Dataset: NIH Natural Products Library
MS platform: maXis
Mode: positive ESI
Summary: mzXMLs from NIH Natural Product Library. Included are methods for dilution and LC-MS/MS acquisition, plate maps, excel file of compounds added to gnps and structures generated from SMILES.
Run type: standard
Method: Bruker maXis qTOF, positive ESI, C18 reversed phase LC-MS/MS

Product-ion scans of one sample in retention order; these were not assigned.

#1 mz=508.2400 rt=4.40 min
143.087 57
160.112 69
161.121 31
162.128 37
206.119 100
231.156 30
253.054 32
257.040 30
257.130 53
261.125 42

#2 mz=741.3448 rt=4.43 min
199.166 13
211.818 14
353.219 13
374.171 18
374.200 19
390.158 100
391.159 40
392.157 25
426.167 13
667.796 13

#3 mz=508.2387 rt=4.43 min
131.929 34
143.996 35
160.113 60
161.114 28
186.081 31
204.102 40
206.117 71
232.095 45
257.130 100
303.136 91

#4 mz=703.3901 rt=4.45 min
160.076 8
189.101 16
191.117 16
217.098 75
218.101 9
219.102 6
235.109 17
352.203 100
353.204 19
354.204 6

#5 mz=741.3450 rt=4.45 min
175.121 8
219.016 8
342.963 8
352.206 8
374.182 31
390.159 100
391.162 20
392.164 15
393.163 11
393.283 9

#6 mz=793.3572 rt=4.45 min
125.169 24
186.129 23
239.852 18
332.978 19
374.187 100
375.199 22
382.823 16
548.071 14
566.938 15
597.771 16

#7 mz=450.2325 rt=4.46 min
121.065 100
131.062 32
167.898 31
191.126 28
199.091 31
221.115 70
221.180 30
301.173 28
374.187 68
438.099 28

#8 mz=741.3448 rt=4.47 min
207.860 9
219.034 9
237.018 9
248.033 10
335.361 9
374.182 22
390.160 100
390.246 10
391.163 29
542.114 9

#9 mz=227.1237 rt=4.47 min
114.029 55
115.035 100
132.039 50
133.050 45
142.054 48
147.047 49
156.033 51
160.011 47
189.107 69
222.037 46

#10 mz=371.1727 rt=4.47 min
132.171 20
175.118 25
191.121 44
213.101 100
219.105 22
229.063 30
247.079 25
261.062 26
291.134 39
371.176 58

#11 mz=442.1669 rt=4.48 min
149.038 30
196.027 26
213.102 28
217.097 36
218.089 26
235.076 28
274.795 27
374.187 100
375.191 54
390.144 26

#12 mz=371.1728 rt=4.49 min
133.044 38
146.061 60
160.010 51
178.019 100
189.098 44
191.122 54
196.078 39
213.102 52
219.100 44
291.138 43

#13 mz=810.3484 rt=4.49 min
276.715 23
354.215 19
374.184 100
375.187 21
376.189 19
408.160 20
455.192 27
550.973 21
640.886 19
694.027 19

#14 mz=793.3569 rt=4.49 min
116.113 16
314.011 19
361.111 13
365.184 12
374.134 18
374.184 100
375.189 17
419.105 13
441.146 13
573.740 13

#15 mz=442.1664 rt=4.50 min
178.889 10
227.131 13
281.009 10
352.206 10
353.223 18
371.076 12
372.996 10
374.185 100
374.912 13
375.190 19

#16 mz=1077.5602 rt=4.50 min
149.929 38
154.098 37
371.993 37
374.187 100
375.183 38
376.197 38
438.286 33
563.059 48
598.973 43
699.165 38

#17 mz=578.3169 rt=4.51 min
118.077 28
197.130 30
209.989 40
216.057 31
337.109 27
341.115 28
374.189 100
385.019 32
391.045 28
445.499 28

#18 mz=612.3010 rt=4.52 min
173.049 17
213.109 17
283.102 25
316.945 27
342.993 19
365.153 16
374.181 100
375.188 41
376.204 29
597.104 16

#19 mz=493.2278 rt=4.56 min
102.981 14
115.065 15
143.087 45
145.098 13
160.114 18
242.119 16
260.128 35
261.117 13
288.126 100
289.130 25

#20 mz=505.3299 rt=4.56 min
108.079 19
119.050 17
139.075 17
214.932 20
241.089 18
256.170 22
273.977 19
302.117 17
392.837 20
505.334 100

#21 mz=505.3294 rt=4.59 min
216.098 77
267.968 74
271.158 85
286.211 100
314.201 75
330.191 79
340.961 72
399.441 79
456.407 72
480.093 74

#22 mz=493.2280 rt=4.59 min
143.086 23
152.061 8
160.113 9
171.080 8
204.102 9
242.115 10
260.125 27
261.128 8
288.123 100
289.126 31

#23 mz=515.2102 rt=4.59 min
183.033 82
210.084 72
211.096 84
242.138 88
289.117 98
299.097 90
316.892 80
322.018 76
418.844 100
447.310 78

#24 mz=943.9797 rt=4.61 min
171.007 91
412.215 80
610.853 69
655.973 80
681.168 87
683.013 73
719.124 67
770.860 69
800.442 100
853.800 67

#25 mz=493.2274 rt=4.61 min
98.054 21
106.065 20
135.005 23
204.102 23
232.092 19
260.128 20
288.042 21
288.125 100
289.129 46
474.207 19

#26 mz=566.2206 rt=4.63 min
136.080 93
267.114 84
271.200 87
284.130 82
297.942 80
304.213 100
390.203 80
422.035 87
425.099 82
492.134 87

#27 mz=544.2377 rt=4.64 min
112.017 15
112.047 12
168.975 13
200.156 13
241.086 100
282.108 15
283.097 50
284.098 25
302.871 12
349.157 13

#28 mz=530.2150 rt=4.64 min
219.868 30
255.094 34
283.099 100
284.097 30
291.362 28
297.108 30
308.918 28
324.907 36
325.100 35
326.121 30

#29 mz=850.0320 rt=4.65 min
250.919 41
328.968 44
394.828 55
447.314 42
549.068 44
566.212 43
566.242 65
672.820 50
807.994 100
809.003 51

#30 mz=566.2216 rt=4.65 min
155.102 91
160.074 69
184.996 70
255.095 81
274.986 70
296.110 73
385.867 73
432.452 69
438.111 86
564.365 100

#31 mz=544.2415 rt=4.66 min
114.915 25
213.099 24
240.987 27
241.088 100
241.971 26
255.100 35
283.101 57
320.919 28
451.493 24
469.253 24

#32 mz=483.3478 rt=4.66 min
161.116 38
182.081 27
241.095 28
294.855 30
299.094 24
342.422 26
347.352 31
422.330 31
481.168 100
481.245 30

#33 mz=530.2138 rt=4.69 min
206.051 26
207.049 27
236.152 24
241.092 18
283.096 100
322.047 21
331.227 38
354.908 18
407.143 34
421.848 23

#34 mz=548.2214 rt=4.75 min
155.802 28
256.103 33
267.877 33
283.095 100
283.149 34
297.114 42
301.114 38
302.118 28
313.123 34
332.993 30

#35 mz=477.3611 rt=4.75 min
114.051 19
125.900 17
191.126 20
226.954 18
241.086 38
242.096 19
250.180 100
266.180 23
338.899 20
428.731 17

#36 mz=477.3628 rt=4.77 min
131.931 9
155.954 13
179.182 8
192.880 8
242.092 16
250.178 100
251.181 14
284.101 11
380.754 12
402.985 9

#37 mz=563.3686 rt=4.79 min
296.275 71
297.736 83
315.855 100
350.904 79
358.245 79
359.237 92
375.155 73
396.848 75
540.253 87
560.804 85

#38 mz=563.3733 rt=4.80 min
123.945 8
144.046 8
291.906 8
337.106 13
393.180 8
459.141 9
505.335 8
517.125 8
526.226 9
563.378 100

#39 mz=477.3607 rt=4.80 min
130.079 11
135.012 10
216.894 11
250.180 100
251.176 17
252.185 20
276.079 10
281.086 10
296.850 11
475.265 10

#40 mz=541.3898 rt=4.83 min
117.093 74
168.980 79
261.048 74
295.952 84
304.165 100
311.048 74
315.162 90
394.847 74
395.480 78
424.459 100

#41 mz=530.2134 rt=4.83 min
122.896 32
123.120 55
140.143 52
203.234 31
283.093 82
284.108 52
295.275 32
325.111 100
368.256 36
482.385 35

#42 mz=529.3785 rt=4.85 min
123.115 43
134.991 37
172.021 38
199.159 36
213.162 36
282.091 49
283.101 100
353.103 47
391.159 43
482.390 43

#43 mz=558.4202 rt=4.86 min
261.051 66
307.091 80
425.863 64
475.161 86
477.019 69
495.192 100
496.950 70
511.152 75
526.408 69
529.775 73

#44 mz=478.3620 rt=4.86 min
114.937 17
241.088 52
242.090 100
243.093 90
244.092 33
250.183 31
257.076 19
258.112 20
284.099 31
285.103 34

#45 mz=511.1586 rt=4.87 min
191.120 30
255.107 39
256.087 34
265.089 42
271.056 35
272.086 68
273.006 36
274.102 30
350.904 32
511.163 100

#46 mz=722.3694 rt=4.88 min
241.080 9
245.030 11
389.138 9
484.187 16
484.686 16
485.199 14
487.192 9
495.188 100
496.102 9
496.193 52

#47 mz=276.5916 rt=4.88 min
160.008 63
178.018 88
196.028 35
204.037 40
213.093 68
241.085 81
242.092 45
256.080 34
265.086 81
274.091 100

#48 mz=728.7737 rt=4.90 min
275.105 3
492.181 100
492.683 75
492.862 3
493.185 27
493.686 8
494.183 5
494.687 4
495.187 15
576.145 3

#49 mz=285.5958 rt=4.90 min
104.052 25
129.071 34
170.073 29
205.990 28
213.092 100
225.091 31
227.107 29
241.089 31
265.086 36
274.090 36

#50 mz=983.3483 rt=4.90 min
245.017 6
495.194 19
496.202 12
508.197 7
508.685 8
511.164 100
512.162 40
513.171 17
514.158 7
697.581 6

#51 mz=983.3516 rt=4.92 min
362.943 17
372.169 17
474.288 21
495.185 79
496.198 33
509.270 19
511.160 100
512.169 61
513.154 24
763.241 17

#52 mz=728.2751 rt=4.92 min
132.989 47
242.091 34
304.904 36
491.851 38
492.187 68
492.684 100
495.187 80
495.238 35
696.913 34
724.519 35

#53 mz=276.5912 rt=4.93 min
129.070 43
160.010 63
165.073 34
178.017 49
196.024 32
213.095 33
241.088 100
261.054 57
265.086 63
274.091 68

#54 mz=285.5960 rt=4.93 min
116.072 48
182.097 50
213.090 75
235.073 49
241.089 58
242.017 49
253.092 52
265.086 100
282.084 54
283.108 47

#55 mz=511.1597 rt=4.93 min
132.070 45
241.089 34
258.091 34
289.134 42
291.042 38
359.259 30
374.157 40
379.175 31
440.902 34
511.163 100

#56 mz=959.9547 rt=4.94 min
242.116 60
278.120 43
358.897 59
392.998 39
485.028 42
490.210 39
495.193 100
574.788 42
585.093 47
957.988 37

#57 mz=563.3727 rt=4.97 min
131.073 22
164.113 23
254.097 24
261.875 20
273.009 23
315.105 18
361.133 24
495.195 41
561.362 52
563.375 100

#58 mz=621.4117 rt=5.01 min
107.968 12
139.071 12
205.131 11
300.990 10
449.815 11
471.108 12
487.034 9
508.247 10
581.306 10
621.420 100

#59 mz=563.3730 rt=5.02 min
197.054 34
334.855 37
402.186 27
405.418 50
455.137 32
463.926 29
495.194 34
561.143 25
561.355 30
563.376 100

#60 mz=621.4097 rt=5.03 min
156.957 6
168.105 6
279.945 5
319.171 6
342.878 5
365.089 5
488.969 5
610.228 7
615.811 5
621.417 100

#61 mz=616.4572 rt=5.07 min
249.983 71
277.145 71
301.104 76
345.082 100
380.956 69
429.287 82
456.983 82
461.139 96
514.083 76
581.498 84

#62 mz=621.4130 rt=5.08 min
213.118 3
255.168 2
323.096 3
345.064 2
371.414 2
435.499 2
477.850 2
487.342 2
553.339 2
621.420 100

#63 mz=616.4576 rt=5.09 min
132.982 59
174.992 68
179.064 59
226.957 63
266.845 70
288.920 90
326.901 60
345.077 68
424.964 100
435.848 59

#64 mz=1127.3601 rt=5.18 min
155.033 71
301.087 69
389.090 100
405.085 62
408.135 72
555.169 79
626.820 65
629.209 90
687.968 62
717.523 74

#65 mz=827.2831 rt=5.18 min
131.048 100
169.050 55
299.101 36
306.174 39
308.911 38
496.182 38
552.435 41
597.099 39
603.037 39
825.461 50

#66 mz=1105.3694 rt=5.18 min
106.897 17
131.050 100
187.064 24
227.077 22
439.153 21
495.198 17
561.171 19
884.711 25
899.065 25
930.620 17

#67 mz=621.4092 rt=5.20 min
102.067 27
109.094 28
191.041 24
193.004 24
353.114 26
369.931 27
505.800 24
598.739 24
619.414 100
621.414 76

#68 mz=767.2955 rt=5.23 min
233.056 12
234.065 3
259.093 5
299.090 3
309.072 8
395.149 100
396.151 24
397.154 6
398.237 3
413.161 6

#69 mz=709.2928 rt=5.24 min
224.084 18
225.095 27
255.102 100
269.084 35
279.136 20
299.093 29
309.148 15
311.164 22
325.149 47
355.153 52

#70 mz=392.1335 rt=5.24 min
163.040 47
249.019 28
253.051 38
254.051 25
267.026 29
269.009 32
269.083 100
270.083 25
284.063 23
298.016 28

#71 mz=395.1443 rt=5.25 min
184.058 45
199.119 49
208.075 54
255.105 66
256.104 45
267.024 54
269.080 100
270.084 69
301.118 49
332.049 50

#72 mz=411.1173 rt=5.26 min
211.072 36
255.102 64
269.082 100
281.049 49
285.040 54
299.064 33
317.071 30
335.077 56
343.048 41
361.068 41

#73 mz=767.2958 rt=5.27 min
163.038 3
233.058 12
234.065 5
255.105 7
259.096 12
269.083 6
309.076 13
395.149 100
396.151 33
413.152 8

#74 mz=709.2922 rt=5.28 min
240.077 18
255.101 100
256.104 19
296.144 14
299.093 20
300.097 15
311.167 16
325.144 50
337.145 21
355.156 26

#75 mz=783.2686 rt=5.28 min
107.961 46
312.113 47
374.196 49
409.170 100
410.176 57
411.124 50
459.790 45
492.363 54
507.108 48
565.124 43

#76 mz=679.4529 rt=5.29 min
123.082 3
124.080 3
155.075 3
269.136 3
327.070 3
346.333 2
541.942 2
632.433 2
674.504 3
679.462 100

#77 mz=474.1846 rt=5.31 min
119.089 43
162.920 30
199.911 32
227.073 65
228.077 43
236.975 28
275.237 31
283.097 100
331.817 29
472.262 39

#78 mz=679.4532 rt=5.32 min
184.098 3
294.824 3
329.081 2
443.820 2
485.152 2
597.108 2
624.794 2
629.579 3
670.359 3
679.463 100

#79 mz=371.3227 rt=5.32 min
163.039 20
244.059 22
253.048 21
258.914 19
268.265 100
269.269 21
270.077 21
285.124 19
297.049 28
315.844 19

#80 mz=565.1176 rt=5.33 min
143.008 56
259.003 55
328.933 58
354.878 55
355.827 49
357.948 66
396.312 56
436.958 100
437.187 70
563.376 49

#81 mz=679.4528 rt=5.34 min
306.962 6
378.055 7
382.877 6
458.148 6
470.024 7
482.061 7
489.074 6
596.238 6
640.799 6
679.460 100

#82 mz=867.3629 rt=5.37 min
205.054 3
268.336 3
275.897 4
345.030 3
453.169 100
453.311 4
454.169 26
455.168 22
456.160 3
721.084 3

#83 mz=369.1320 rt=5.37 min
109.023 29
116.886 40
169.066 31
211.051 32
226.065 41
263.097 32
268.262 27
269.085 93
281.050 53
283.062 100

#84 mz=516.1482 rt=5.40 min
123.119 28
237.116 29
240.079 22
255.113 28
283.131 37
322.057 24
386.183 23
437.196 100
473.743 25
499.192 25

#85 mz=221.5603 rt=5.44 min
152.061 42
155.090 34
159.016 38
167.095 38
173.043 38
183.046 100
193.151 38
203.950 44
209.121 32
211.079 68

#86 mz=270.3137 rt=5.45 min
108.996 5
117.965 47
125.837 28
150.133 36
155.981 35
158.193 34
159.199 15
254.113 20
270.312 100

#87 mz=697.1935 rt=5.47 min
102.076 47
259.115 49
288.945 46
371.087 100
372.101 51
434.204 53
549.357 47
563.323 40
579.091 45
614.025 45

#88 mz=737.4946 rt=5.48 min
257.095 9
325.147 8
328.919 10
375.679 8
398.892 8
429.086 9
445.083 10
701.387 9
731.899 8
737.498 100

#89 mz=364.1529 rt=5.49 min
165.017 47
217.972 55
260.113 100
261.117 48
270.089 48
271.102 81
286.130 46
289.107 51
299.101 62
300.100 48

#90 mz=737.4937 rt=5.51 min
104.876 5
288.931 7
341.130 5
349.094 5
369.212 6
398.030 5
423.138 5
445.390 5
470.232 5
737.499 100

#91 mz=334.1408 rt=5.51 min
198.096 48
230.095 41
248.073 64
261.079 45
262.086 76
264.102 43
291.088 65
292.092 60
304.102 100
318.151 46

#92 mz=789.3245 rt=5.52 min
302.082 10
314.080 28
315.081 10
357.134 34
358.141 9
388.155 96
389.158 35
390.159 11
406.165 100
407.169 28

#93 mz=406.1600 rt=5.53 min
250.112 14
271.082 15
302.081 41
303.082 15
304.227 13
307.060 16
314.080 100
327.084 13
334.141 21
388.157 18

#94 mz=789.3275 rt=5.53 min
302.080 7
314.081 24
350.105 4
357.134 21
358.138 8
373.129 7
388.154 87
389.157 20
406.165 100
407.169 22

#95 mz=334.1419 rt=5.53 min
248.069 70
249.080 67
262.090 58
264.104 58
273.115 67
288.136 62
291.091 100
292.095 87
304.097 60
319.119 76

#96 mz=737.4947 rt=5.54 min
264.196 5
310.104 5
350.125 5
366.074 5
408.855 5
410.148 5
415.101 5
582.003 5
708.013 5
737.505 100

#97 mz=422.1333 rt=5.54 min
235.060 52
267.093 75
276.741 43
278.080 58
288.032 44
292.106 65
293.050 85
334.148 100
347.078 61
364.093 55

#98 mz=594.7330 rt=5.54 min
278.079 22
306.148 25
329.085 50
334.145 100
335.155 65
341.103 32
350.104 38
357.112 31
362.126 22
422.127 38

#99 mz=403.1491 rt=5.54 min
145.178 20
198.998 21
266.077 25
302.079 55
309.075 21
314.083 100
325.086 21
326.070 21
342.108 20
350.091 22

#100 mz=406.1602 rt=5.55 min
134.070 28
258.289 25
302.079 54
314.080 100
315.089 41
321.090 28
329.089 24
334.136 26
357.133 39
358.147 28

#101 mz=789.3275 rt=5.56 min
302.077 11
314.076 19
315.087 12
357.135 33
358.138 14
388.152 83
389.156 26
405.168 14
406.164 100
407.165 35

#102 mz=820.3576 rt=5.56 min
128.951 10
158.023 12
233.735 12
259.939 11
303.124 10
434.287 12
437.194 100
438.197 38
438.248 11
439.205 14

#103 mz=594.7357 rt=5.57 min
209.153 27
251.089 33
319.121 28
329.085 28
331.110 27
334.146 100
341.089 30
355.144 30
367.164 28
419.145 33

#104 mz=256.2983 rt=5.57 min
116.975 85
179.917 68
186.920 100
208.069 93
208.931 95
221.011 78
223.138 61
231.095 76
235.067 100
237.079 66

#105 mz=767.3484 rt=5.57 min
128.953 38
133.980 37
310.108 65
334.148 100
366.156 38
366.179 62
368.175 38
402.781 37
412.040 47
654.103 41

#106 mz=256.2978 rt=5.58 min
116.055 22
118.996 28
133.068 41
181.033 36
185.099 29
216.935 24
240.160 28
244.121 24
256.298 100

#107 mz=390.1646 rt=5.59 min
145.008 19
166.052 25
179.867 20
230.971 19
240.147 22
252.153 20
289.358 19
357.985 16
387.279 17
390.168 100

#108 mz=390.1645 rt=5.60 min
176.921 17
176.953 14
177.054 16
180.888 15
254.999 15
264.890 19
345.156 14
372.934 18
386.187 15
390.168 100

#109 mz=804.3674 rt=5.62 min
236.960 9
258.059 9
301.114 11
301.798 11
390.169 100
391.171 44
437.192 11
532.269 11
537.392 13
538.736 11

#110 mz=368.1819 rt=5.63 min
131.896 13
157.059 11
191.085 13
198.097 13
212.944 13
267.102 100
268.107 21
278.079 15
279.090 13
281.119 17

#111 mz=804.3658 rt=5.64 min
300.779 31
342.042 23
375.976 24
376.895 25
390.171 100
395.710 26
512.113 23
610.705 25
732.674 27
733.390 26

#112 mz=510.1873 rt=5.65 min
96.085 37
135.010 49
231.940 39
238.150 40
263.070 100
264.872 42
265.080 70
278.881 38
305.086 62
307.095 47

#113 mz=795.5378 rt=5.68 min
107.968 44
348.072 37
353.140 34
353.938 34
424.799 31
496.386 44
615.061 31
621.128 31
762.852 31
795.536 100

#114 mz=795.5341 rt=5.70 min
139.019 14
301.055 13
301.225 12
339.885 12
437.199 12
458.825 12
492.747 14
502.975 13
515.790 14
795.535 100

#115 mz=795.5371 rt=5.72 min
288.918 11
335.737 10
381.274 10
405.826 10
414.942 11
483.982 11
507.157 10
518.864 11
554.163 12
795.544 100

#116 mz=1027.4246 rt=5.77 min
267.102 20
268.107 4
281.118 3
309.113 100
310.117 22
311.118 3
514.223 31
515.226 10
516.229 5

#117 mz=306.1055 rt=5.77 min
128.059 31
133.001 36
157.061 31
175.076 36
217.974 29
236.072 30
239.106 52
250.090 34
267.099 100
268.111 53

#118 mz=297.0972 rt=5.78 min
131.086 54
157.024 35
170.035 31
187.054 39
188.039 34
196.058 33
208.075 38
239.103 43
267.100 100
268.099 40
